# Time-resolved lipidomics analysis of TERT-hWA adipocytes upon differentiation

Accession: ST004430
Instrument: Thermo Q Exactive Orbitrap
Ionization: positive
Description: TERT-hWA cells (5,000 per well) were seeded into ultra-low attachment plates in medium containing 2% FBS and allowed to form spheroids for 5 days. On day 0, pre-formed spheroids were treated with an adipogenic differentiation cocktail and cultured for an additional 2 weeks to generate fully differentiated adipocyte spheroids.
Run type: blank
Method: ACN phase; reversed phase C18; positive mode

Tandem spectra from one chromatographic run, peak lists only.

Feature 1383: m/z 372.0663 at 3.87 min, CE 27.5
337.270(25) 327.960(22) 327.078(58) 174.993(76) 172.139(21) 128.970(19) 107.967(24) 103.911(21) 98.985(100) 97.009(50) 97.006(47) 91.058(34) 90.977(55) 82.945(28) 70.962(18) 51.899(19) 50.905(18)

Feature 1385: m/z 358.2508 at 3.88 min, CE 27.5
358.246(29) 331.204(7) 275.141(14) 271.146(8) 232.908(15) 222.880(33) 221.866(7) 215.084(30) 205.030(7) 194.954(8) 164.921(100) 159.021(13) 149.024(36) 97.008(17) 97.005(8) 91.055(98)

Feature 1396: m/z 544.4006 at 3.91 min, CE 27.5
499.340(6) 481.332(57) 463.323(10) 453.336(16) 425.269(100) 407.260(8) 397.274(20) 379.265(10) 369.207(59) 365.248(10) 341.212(23) 323.201(10) 313.143(11) 290.866(7) 285.148(8) 257.081(6) 97.007(27) 57.071(39)

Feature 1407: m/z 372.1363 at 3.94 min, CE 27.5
359.375(26) 345.784(21) 327.079(59) 320.313(22) 286.009(29) 174.992(74) 164.921(42) 107.967(36) 98.985(81) 97.009(45) 97.006(82) 90.977(100) 82.945(35) 74.030(22)

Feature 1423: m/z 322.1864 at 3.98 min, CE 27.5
199.170(34) 187.097(100) 186.918(30) 180.895(54) 157.050(41) 151.097(39) 97.006(71) 67.100(32) 67.076(29)

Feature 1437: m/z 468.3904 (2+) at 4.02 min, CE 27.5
283.176(59) 226.952(9) 222.879(8) 216.923(27) 206.894(12) 177.113(40) 149.118(14) 133.086(100) 128.954(16) 102.128(22) 97.009(10) 97.006(15) 90.977(15) 89.060(80) 80.949(35) 66.411(10) 66.410(15) 66.408(35)

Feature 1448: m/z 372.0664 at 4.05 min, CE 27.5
368.247(19) 327.078(38) 316.381(21) 251.000(30) 175.822(19) 174.993(94) 98.985(100) 97.006(59) 91.058(23) 90.950(18)

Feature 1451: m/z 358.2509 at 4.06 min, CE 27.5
290.989(8) 222.879(37) 215.084(42) 167.199(8) 164.921(85) 149.024(55) 124.862(8) 121.029(10) 106.872(8) 97.008(25) 96.922(14) 91.078(8) 91.055(100) 57.071(17) 50.907(7)

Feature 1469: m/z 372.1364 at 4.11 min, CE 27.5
327.079(86) 275.082(24) 253.737(21) 233.950(20) 194.122(20) 174.992(100) 165.970(22) 164.921(27) 158.964(32) 140.860(20) 105.031(20) 98.985(74) 97.009(41) 97.006(52) 91.058(24) 90.977(72) 73.029(23) 57.071(21)

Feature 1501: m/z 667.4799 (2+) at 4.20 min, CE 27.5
1159.413(6) 689.867(6) 393.976(8) 384.821(6) 221.139(10) 207.070(6) 199.126(6) 177.113(34) 149.118(11) 133.086(100) 131.071(9) 127.644(6) 124.081(11) 117.091(13) 113.060(7) 111.117(8) 97.102(6) 97.008(16)

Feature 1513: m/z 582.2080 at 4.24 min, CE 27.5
365.802(10) 356.031(11) 355.071(13) 283.264(11) 253.255(10) 212.958(10) 126.990(8) 114.018(8) 97.008(28) 91.905(9) 66.006(21) 66.004(100) 61.899(9) 58.897(8)

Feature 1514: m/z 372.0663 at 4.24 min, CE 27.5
356.069(16) 328.652(11) 327.079(40) 286.011(23) 233.824(11) 212.893(11) 174.993(32) 159.042(12) 107.967(21) 98.985(46) 97.008(41) 91.058(39) 90.977(20) 82.946(18) 75.032(11) 68.099(11) 66.031(100) 66.030(28)

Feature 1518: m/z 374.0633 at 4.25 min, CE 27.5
359.312(9) 342.110(9) 319.849(11) 301.180(39) 293.162(9) 245.117(28) 177.091(13) 174.993(25) 174.167(9) 153.848(9) 98.985(23) 97.008(28) 97.005(17) 90.977(14) 88.006(9) 74.894(10) 66.051(100) 57.071(11)

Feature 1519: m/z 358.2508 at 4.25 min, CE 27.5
318.341(7) 275.142(21) 232.909(22) 222.879(43) 220.281(7) 216.214(7) 215.084(34) 209.081(10) 202.128(6) 186.164(7) 164.921(100) 159.021(16) 149.024(38) 97.007(12) 91.055(93) 90.977(9) 83.905(6) 82.932(6)

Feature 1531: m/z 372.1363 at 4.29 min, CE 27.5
354.036(8) 327.079(26) 285.011(8) 251.001(9) 181.220(7) 174.993(17) 166.792(8) 159.042(10) 133.104(7) 107.967(19) 98.985(34) 97.008(26) 91.058(28) 90.977(16) 82.946(9) 75.876(7) 65.884(100) 65.882(14)

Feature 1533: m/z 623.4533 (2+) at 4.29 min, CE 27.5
956.108(5) 889.033(5) 532.315(20) 226.952(6) 221.751(5) 221.139(7) 216.923(8) 177.112(42) 155.099(6) 149.118(19) 133.086(100) 124.081(9) 117.091(12) 102.068(5) 97.102(5) 97.008(10) 89.060(94) 87.045(19)

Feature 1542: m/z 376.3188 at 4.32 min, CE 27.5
376.319(100) 260.932(2) 243.072(2) 222.880(3) 186.871(2) 176.989(3) 171.147(2) 166.916(2) 164.921(8) 159.043(2) 123.025(2) 98.985(3) 97.007(9) 92.096(2) 82.950(2) 73.879(2) 50.947(2)

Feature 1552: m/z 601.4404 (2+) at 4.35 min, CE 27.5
1050.647(4) 765.581(4) 624.856(5) 492.123(5) 465.072(4) 221.139(11) 177.112(31) 155.099(7) 149.117(8) 133.086(94) 131.071(7) 124.081(6) 117.092(7) 102.068(5) 97.007(11) 89.060(100) 87.045(12) 85.102(13)

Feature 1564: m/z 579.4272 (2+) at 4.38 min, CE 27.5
454.819(6) 293.037(6) 290.867(11) 221.139(8) 207.800(6) 177.113(25) 149.118(12) 133.086(87) 124.081(7) 112.591(6) 112.250(6) 102.068(9) 97.006(14) 95.139(6) 89.060(100) 87.045(12) 85.102(18) 80.055(8)

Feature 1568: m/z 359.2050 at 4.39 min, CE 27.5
341.212(20) 232.908(18) 222.880(60) 202.221(4) 164.921(100) 153.101(3) 149.024(5) 128.078(3) 97.009(7) 97.006(7) 96.922(9) 91.055(11) 80.949(4) 66.088(3) 50.073(3)

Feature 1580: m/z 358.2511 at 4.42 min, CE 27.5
275.141(17) 271.146(7) 250.218(7) 232.908(17) 222.880(73) 215.084(29) 209.081(11) 164.921(100) 149.024(36) 105.106(7) 97.008(21) 96.922(12) 93.017(7) 91.055(78) 90.977(8) 85.025(7) 74.882(8) 59.050(7)

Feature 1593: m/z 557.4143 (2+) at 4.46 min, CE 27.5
226.951(23) 216.923(27) 199.126(8) 177.113(39) 158.965(9) 149.118(12) 134.090(7) 133.086(100) 131.070(7) 117.091(10) 97.102(7) 97.008(16) 90.977(9) 89.060(96) 87.045(15) 85.102(15) 80.949(12) 80.055(9)

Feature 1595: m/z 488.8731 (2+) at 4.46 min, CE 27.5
962.661(4) 940.267(4) 849.151(4) 692.926(4) 618.310(3) 600.347(4) 380.421(4) 380.346(3) 355.189(4) 307.128(3) 294.879(4) 226.952(92) 216.923(100) 164.921(4) 158.964(50) 97.008(12) 90.977(36) 80.949(35)

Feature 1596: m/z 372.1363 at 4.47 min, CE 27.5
337.414(19) 327.079(70) 296.738(21) 240.971(19) 192.134(18) 174.992(89) 146.108(22) 107.967(33) 98.985(100) 97.008(61) 91.058(55) 90.977(28) 82.946(31) 80.948(32)

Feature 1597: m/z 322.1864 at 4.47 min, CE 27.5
235.997(31) 187.097(100) 171.802(29) 161.887(26) 97.009(68) 91.973(29) 83.117(34) 80.948(35)

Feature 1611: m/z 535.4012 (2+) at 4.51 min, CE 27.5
1053.814(6) 757.912(7) 370.376(5) 261.595(5) 177.112(34) 155.099(7) 149.117(11) 133.086(100) 124.081(8) 117.092(8) 107.071(6) 105.070(5) 97.102(8) 97.008(25) 89.060(98) 87.045(18) 85.102(22) 83.086(7)

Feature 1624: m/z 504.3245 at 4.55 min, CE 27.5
463.262(5) 460.105(2) 459.267(24) 403.204(100) 347.141(11) 300.896(13) 291.078(3) 232.908(25) 215.777(2) 215.765(2) 201.957(2) 164.921(9) 97.007(6) 89.060(2) 85.080(2)

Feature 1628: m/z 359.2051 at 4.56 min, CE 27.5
341.212(15) 304.078(4) 286.299(3) 284.225(3) 282.796(4) 264.996(3) 235.287(4) 232.908(15) 222.879(65) 164.921(100) 149.024(5) 137.869(3) 107.967(4) 97.007(10) 96.922(8) 91.055(7) 90.977(3) 80.949(5)

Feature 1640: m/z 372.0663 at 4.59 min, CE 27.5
356.070(32) 327.079(90) 286.011(38) 251.002(26) 174.992(68) 164.921(26) 159.042(27) 133.105(24) 107.967(49) 98.985(100) 97.008(62) 91.058(44) 90.977(42) 82.946(41) 73.048(25) 58.087(17) 52.962(19)

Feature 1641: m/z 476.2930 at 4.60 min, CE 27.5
459.266(17) 424.254(5) 403.204(100) 347.141(12) 291.079(6) 276.253(5) 224.876(9) 222.879(15) 171.946(5) 164.921(9) 128.954(6) 97.007(26) 90.977(5) 89.060(6) 53.974(5)

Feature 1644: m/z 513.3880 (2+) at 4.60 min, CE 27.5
521.387(5) 221.139(9) 199.126(7) 177.113(29) 164.921(6) 155.099(8) 149.118(16) 134.090(8) 133.086(87) 124.081(6) 117.092(10) 99.117(8) 97.007(16) 89.060(100) 87.045(10) 85.102(13) 73.065(7) 71.086(15)

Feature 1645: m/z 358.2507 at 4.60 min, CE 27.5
344.274(9) 310.073(7) 275.141(18) 274.946(8) 242.306(7) 232.908(12) 222.880(46) 215.084(29) 209.081(9) 164.921(82) 159.021(7) 149.024(46) 97.007(16) 91.055(100) 57.071(8) 56.035(7)

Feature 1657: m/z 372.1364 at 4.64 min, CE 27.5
327.079(90) 251.204(22) 251.000(27) 174.993(81) 159.042(31) 158.982(22) 118.911(24) 98.985(100) 97.006(96) 91.058(77) 90.977(66) 89.945(23)

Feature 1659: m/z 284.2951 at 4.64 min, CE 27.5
284.295(100) 264.306(1) 255.907(1) 244.905(1) 239.149(1) 164.921(25) 160.977(2) 148.936(1) 147.998(7) 146.181(1) 109.102(1) 97.008(5) 97.005(2) 90.977(7) 89.060(1) 81.071(1) 80.949(20) 62.983(1)

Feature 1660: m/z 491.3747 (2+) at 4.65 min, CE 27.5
265.165(7) 226.951(8) 221.139(8) 177.113(38) 164.921(12) 155.099(7) 149.117(15) 133.086(82) 117.091(8) 105.070(7) 97.007(15) 90.977(10) 89.060(100) 87.045(9) 85.102(13) 82.946(9) 80.055(9) 71.086(28)

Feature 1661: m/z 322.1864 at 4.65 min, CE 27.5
279.052(35) 199.169(32) 187.097(100) 165.194(29) 97.007(100) 93.957(28) 83.932(29)

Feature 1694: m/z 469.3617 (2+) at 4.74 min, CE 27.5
514.954(10) 283.176(17) 221.139(9) 177.113(29) 155.100(19) 149.118(15) 133.086(92) 128.954(33) 105.071(11) 102.068(12) 97.007(28) 89.060(100) 87.045(10) 85.102(10) 80.949(13) 71.086(19) 65.905(90) 65.903(16)

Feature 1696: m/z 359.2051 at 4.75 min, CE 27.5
341.212(5) 305.047(3) 291.733(3) 232.908(16) 224.994(3) 222.880(41) 164.921(100) 155.161(3) 97.009(4) 97.006(6) 96.922(5) 91.055(4) 80.949(3)

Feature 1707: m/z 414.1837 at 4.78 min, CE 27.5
355.255(4) 327.078(20) 302.145(100) 301.142(40) 262.075(4) 231.063(5) 220.935(6) 190.020(14) 189.016(36) 172.009(10) 171.006(18) 102.128(12) 97.006(13) 90.977(14) 88.113(5) 82.946(7) 80.949(7) 66.052(51)

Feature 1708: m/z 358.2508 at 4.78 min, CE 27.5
342.322(6) 288.180(7) 275.142(6) 232.908(24) 222.880(64) 215.084(34) 209.081(12) 175.113(6) 164.921(100) 149.024(38) 129.074(5) 97.009(6) 97.006(14) 91.055(86) 67.994(6)

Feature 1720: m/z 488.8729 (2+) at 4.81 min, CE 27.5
883.815(3) 787.908(3) 667.234(3) 641.215(3) 472.472(4) 453.360(3) 431.077(3) 333.499(3) 294.879(5) 258.362(4) 226.952(85) 216.923(100) 214.203(3) 158.964(58) 153.540(3) 97.008(8) 90.977(48) 80.949(38)

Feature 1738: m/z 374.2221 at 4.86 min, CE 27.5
374.222(100) 306.853(8) 213.185(7) 176.990(4) 174.993(9) 166.129(3) 164.921(8) 98.985(14) 97.009(5) 97.006(7) 96.910(3) 90.977(3) 72.101(3) 69.014(3) 66.008(34)

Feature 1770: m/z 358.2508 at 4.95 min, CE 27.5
341.096(10) 327.702(7) 275.140(11) 256.731(9) 232.909(28) 228.746(13) 222.880(63) 215.180(8) 215.084(36) 209.081(11) 164.921(100) 149.024(43) 114.060(7) 108.852(7) 97.009(44) 97.005(19) 96.922(9) 91.055(77)

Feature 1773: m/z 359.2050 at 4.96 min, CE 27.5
357.103(3) 341.211(10) 300.998(3) 232.909(14) 230.790(3) 227.160(3) 224.792(3) 222.880(55) 168.037(3) 164.921(100) 97.008(8) 97.006(4) 96.922(5) 91.055(7) 80.949(3) 80.072(3) 55.054(3) 51.036(3)

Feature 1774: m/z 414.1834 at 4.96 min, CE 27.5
369.125(5) 327.078(16) 302.145(100) 301.142(49) 259.020(4) 231.746(4) 231.063(6) 190.020(14) 189.016(36) 172.009(8) 171.006(19) 164.921(5) 158.964(4) 102.128(6) 97.007(23) 90.977(13) 82.946(9) 80.949(4)

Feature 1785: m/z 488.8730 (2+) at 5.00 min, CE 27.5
966.144(4) 941.926(4) 773.780(3) 717.373(3) 649.272(4) 437.811(4) 415.429(3) 411.319(3) 356.100(3) 226.952(93) 216.923(100) 198.957(4) 158.964(59) 109.592(3) 97.007(14) 90.977(42) 84.412(3) 80.949(41)

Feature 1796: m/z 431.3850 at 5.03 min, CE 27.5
410.681(2) 312.299(3) 226.952(57) 204.906(2) 175.149(2) 164.921(3) 159.968(3) 158.964(100) 111.081(2) 109.102(2) 97.008(8) 95.086(6) 90.977(85) 83.086(3) 81.071(6) 80.948(3)

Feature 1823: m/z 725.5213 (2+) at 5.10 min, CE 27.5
1161.861(4) 993.950(4) 868.295(5) 547.574(4) 413.266(15) 335.126(18) 300.896(6) 221.139(18) 199.126(14) 177.113(41) 175.097(6) 161.118(5) 155.100(4) 146.094(4) 133.086(100) 131.071(7) 117.091(14) 111.117(5)

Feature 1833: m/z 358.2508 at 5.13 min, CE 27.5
287.266(6) 232.909(24) 222.880(56) 215.083(30) 209.081(11) 164.921(100) 159.926(5) 149.024(34) 97.008(32) 96.922(7) 91.055(61) 90.977(9) 82.889(5) 73.052(5) 72.882(5) 65.005(5)

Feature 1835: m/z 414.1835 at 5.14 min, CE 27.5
369.125(4) 327.079(14) 302.145(100) 301.141(62) 231.063(3) 190.020(19) 189.016(31) 172.009(9) 171.006(22) 109.088(3) 102.128(12) 97.009(11) 97.005(8) 95.107(3) 90.977(10) 88.113(4) 82.946(6) 80.949(9)

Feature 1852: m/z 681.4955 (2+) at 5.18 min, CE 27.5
226.952(4) 221.139(11) 219.123(4) 199.126(9) 177.113(44) 175.097(6) 161.118(4) 155.099(11) 149.118(12) 133.086(100) 131.107(4) 131.071(9) 124.081(7) 117.091(19) 111.117(5) 102.068(3) 97.102(7) 97.008(9)

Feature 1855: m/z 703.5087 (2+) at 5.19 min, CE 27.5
1147.301(5) 1142.157(5) 751.084(5) 536.251(4) 419.091(4) 226.952(33) 221.139(7) 216.923(5) 199.125(7) 197.757(4) 177.113(37) 158.964(7) 133.086(100) 131.071(6) 117.092(14) 102.068(7) 97.102(4) 97.008(16)

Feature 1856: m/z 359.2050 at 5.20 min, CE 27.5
355.239(3) 341.212(5) 290.867(4) 280.972(3) 232.908(17) 222.880(66) 164.921(100) 124.860(3) 107.967(3) 97.009(7) 97.005(6) 96.922(6) 95.045(3) 91.055(3) 83.985(3) 80.949(6) 57.937(3)

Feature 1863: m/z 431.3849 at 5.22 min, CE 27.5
312.298(4) 227.955(3) 226.952(44) 186.871(2) 164.921(3) 159.968(3) 158.964(100) 107.086(2) 97.007(7) 95.086(2) 90.977(80) 65.899(7) 65.897(15)

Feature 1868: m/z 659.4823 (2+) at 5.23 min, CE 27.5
309.191(5) 239.150(6) 221.139(8) 199.126(5) 177.113(52) 175.097(6) 149.118(13) 134.090(5) 133.086(100) 131.071(6) 124.081(5) 117.091(13) 111.117(6) 107.071(4) 102.068(8) 97.102(7) 97.009(5) 97.006(6)

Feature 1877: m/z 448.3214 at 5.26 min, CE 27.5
448.322(100) 430.312(5) 306.852(1) 243.943(1) 226.952(1) 158.964(2) 128.954(1) 107.967(1) 97.006(1) 90.977(2)

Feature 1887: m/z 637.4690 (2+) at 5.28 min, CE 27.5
795.528(4) 581.244(18) 525.180(10) 283.175(5) 243.152(5) 221.139(6) 199.126(8) 177.113(43) 155.099(11) 149.118(11) 133.086(100) 131.071(9) 124.081(7) 117.091(14) 107.071(5) 102.068(7) 97.006(9) 89.060(89)

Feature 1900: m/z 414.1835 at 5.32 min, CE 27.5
369.126(4) 362.203(4) 354.154(3) 327.078(8) 302.145(100) 301.142(55) 218.920(3) 190.020(13) 189.016(24) 172.009(11) 171.006(19) 164.920(3) 102.128(9) 97.009(5) 97.006(11) 90.977(8) 88.113(4) 82.946(5)

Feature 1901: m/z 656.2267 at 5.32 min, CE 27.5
595.413(52) 574.050(33) 508.752(35) 436.367(48) 318.311(32) 219.792(29) 133.086(87) 97.008(89) 92.918(31) 89.060(100) 87.045(41) 84.048(31) 66.977(30)

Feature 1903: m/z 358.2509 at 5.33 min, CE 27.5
349.977(9) 323.788(8) 275.140(11) 271.146(11) 232.909(15) 224.033(8) 222.880(52) 215.083(47) 210.868(8) 209.081(16) 191.071(12) 170.870(8) 164.921(100) 149.024(42) 97.007(19) 91.055(88) 90.049(8) 88.008(8)

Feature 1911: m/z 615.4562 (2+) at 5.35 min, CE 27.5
283.177(4) 226.952(4) 221.139(11) 216.923(9) 199.125(6) 177.113(38) 155.100(9) 149.118(14) 134.090(5) 133.086(97) 131.071(5) 124.081(6) 117.092(11) 97.008(5) 97.006(5) 89.060(100) 87.045(15) 85.102(10)

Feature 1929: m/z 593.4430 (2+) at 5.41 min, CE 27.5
916.002(4) 221.139(11) 199.125(7) 177.113(47) 155.099(7) 149.118(13) 133.086(84) 131.070(7) 124.081(5) 117.091(7) 111.117(6) 102.068(8) 97.102(5) 97.009(6) 97.006(12) 89.060(100) 87.045(17) 85.102(18)

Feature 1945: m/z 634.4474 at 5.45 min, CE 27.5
573.028(3) 571.379(27) 565.154(4) 543.385(61) 515.317(13) 473.306(5) 421.677(3) 391.883(4) 311.692(3) 280.874(3) 233.154(6) 226.952(100) 216.923(4) 203.222(3) 197.148(3) 158.965(35) 97.008(17) 90.977(17)

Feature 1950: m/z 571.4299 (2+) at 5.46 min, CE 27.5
543.385(100) 543.341(2) 515.318(20) 487.322(4) 473.306(9) 461.307(4) 459.254(7) 233.154(16) 221.139(3) 177.113(8) 149.118(3) 133.086(22) 102.068(2) 97.006(4) 89.060(24) 87.045(2) 85.102(4)

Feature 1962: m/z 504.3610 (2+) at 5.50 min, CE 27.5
527.172(7) 519.361(11) 463.297(15) 459.303(11) 407.236(17) 403.241(53) 368.884(11) 347.178(77) 338.421(6) 300.896(96) 232.908(100) 232.897(14) 164.921(23) 106.951(7) 97.009(15) 97.006(22) 96.922(16) 89.060(7)

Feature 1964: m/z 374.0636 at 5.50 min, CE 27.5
311.096(18) 213.185(39) 211.907(20) 187.141(17) 174.992(29) 172.923(19) 98.985(72) 97.007(100) 90.977(32) 88.088(15) 77.932(15) 53.000(17)

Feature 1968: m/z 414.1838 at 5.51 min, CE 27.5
361.199(2) 355.665(2) 327.079(9) 306.368(3) 302.145(100) 301.142(46) 190.020(17) 189.016(31) 172.009(10) 171.006(20) 106.121(2) 102.128(5) 97.008(7) 97.005(2) 90.977(4) 88.113(4)

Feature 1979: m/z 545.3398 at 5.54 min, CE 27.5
489.278(7) 479.294(9) 475.297(4) 433.215(10) 423.231(32) 421.791(2) 419.236(19) 367.168(6) 363.173(100) 307.110(38) 251.048(7) 97.009(4) 97.006(4) 65.939(15) 65.937(8) 57.071(5)

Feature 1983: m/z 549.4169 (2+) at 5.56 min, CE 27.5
1037.304(6) 1029.307(6) 491.262(6) 413.267(9) 221.139(11) 216.924(8) 177.113(41) 149.118(20) 133.086(91) 131.071(7) 107.286(6) 102.068(8) 97.102(6) 97.008(26) 89.060(100) 87.045(16) 85.102(16) 80.055(6)

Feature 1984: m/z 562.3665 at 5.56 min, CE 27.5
545.342(23) 489.276(25) 479.290(23) 423.230(21) 419.236(47) 363.682(14) 363.173(70) 358.855(19) 343.115(17) 300.896(60) 290.867(100) 232.908(87) 222.880(27) 213.157(14) 164.921(24) 161.964(15) 97.007(47) 96.922(16)

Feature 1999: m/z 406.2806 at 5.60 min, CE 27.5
368.992(8) 360.324(48) 270.096(8) 222.879(20) 185.082(22) 176.789(8) 164.921(38) 143.187(7) 97.009(18) 97.006(11) 89.060(9) 85.102(10) 80.949(10) 73.029(9) 71.086(18) 65.898(100) 65.897(15) 57.071(16)

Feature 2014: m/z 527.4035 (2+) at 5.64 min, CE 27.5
921.884(7) 857.801(7) 793.547(7) 376.739(7) 328.204(8) 327.202(11) 283.176(11) 221.139(9) 199.126(8) 177.112(32) 149.118(14) 134.090(10) 133.086(99) 107.071(8) 102.068(11) 97.006(20) 89.060(100) 85.102(17)

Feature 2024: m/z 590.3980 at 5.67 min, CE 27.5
545.340(21) 535.358(6) 489.278(52) 479.294(17) 475.296(16) 433.214(14) 423.230(24) 419.236(53) 367.167(5) 363.173(100) 307.110(16) 299.275(4) 159.873(5) 123.075(4) 113.978(4) 97.009(7) 97.006(7) 57.071(4)

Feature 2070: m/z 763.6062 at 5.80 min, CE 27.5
393.298(100) 281.173(2) 66.053(3)
